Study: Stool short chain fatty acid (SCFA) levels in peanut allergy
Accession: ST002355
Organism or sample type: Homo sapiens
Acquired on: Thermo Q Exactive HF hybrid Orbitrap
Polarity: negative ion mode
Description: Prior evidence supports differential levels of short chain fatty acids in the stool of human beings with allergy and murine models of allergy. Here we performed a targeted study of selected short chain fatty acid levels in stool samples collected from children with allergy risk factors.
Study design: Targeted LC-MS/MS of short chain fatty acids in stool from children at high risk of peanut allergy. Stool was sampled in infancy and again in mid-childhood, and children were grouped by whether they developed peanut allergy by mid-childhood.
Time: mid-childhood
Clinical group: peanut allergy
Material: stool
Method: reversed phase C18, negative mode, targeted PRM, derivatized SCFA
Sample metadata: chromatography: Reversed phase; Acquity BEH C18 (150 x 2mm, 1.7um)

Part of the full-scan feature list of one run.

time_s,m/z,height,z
467,151.0393,6.0e3,-
467,197.9629,1.7e4,-
467,179.0344,8.6e3,-
467,442.8947,8.0e3,-
467,170.9868,1.5e4,-
467,291.8841,6.4e3,-
468,166.9262,1.0e4,-
468,207.9843,7.9e3,-
468,235.9906,2.2e4,-
468,278.0786,9.7e3,-
468,216.9371,8.4e3,-
468,181.0113,7.4e3,-
468,311.8524,6.8e3,-
468,288.9370,5.8e3,-
468,171.1021,1.3e4,-
468,295.8822,5.8e3,-
469,189.1128,1.3e4,-
469,296.8907,7.7e3,-
469,321.9121,7.0e3,-
469,287.9130,6.8e3,-
469,352.9884,6.4e3,-
469,295.0414,7.4e3,-
469,309.8800,7.2e3,-
469,226.9275,6.3e3,-
469,326.9042,6.2e3,-
469,242.0800,6.1e3,-
469,309.8705,7.1e3,-
470,185.9685,6.5e3,-
470,317.8308,6.0e3,-
470,235.8611,2.1e4,-
470,174.9971,7.9e3,-
470,365.0248,6.6e3,-
470,170.9867,1.5e4,-
471,265.0112,9.8e3,-
471,355.0040,6.7e3,-
471,157.0499,5.9e3,-
471,173.8286,2.8e4,-
471,234.0522,6.3e3,-
471,297.0008,6.0e3,-
471,229.9374,5.8e3,-
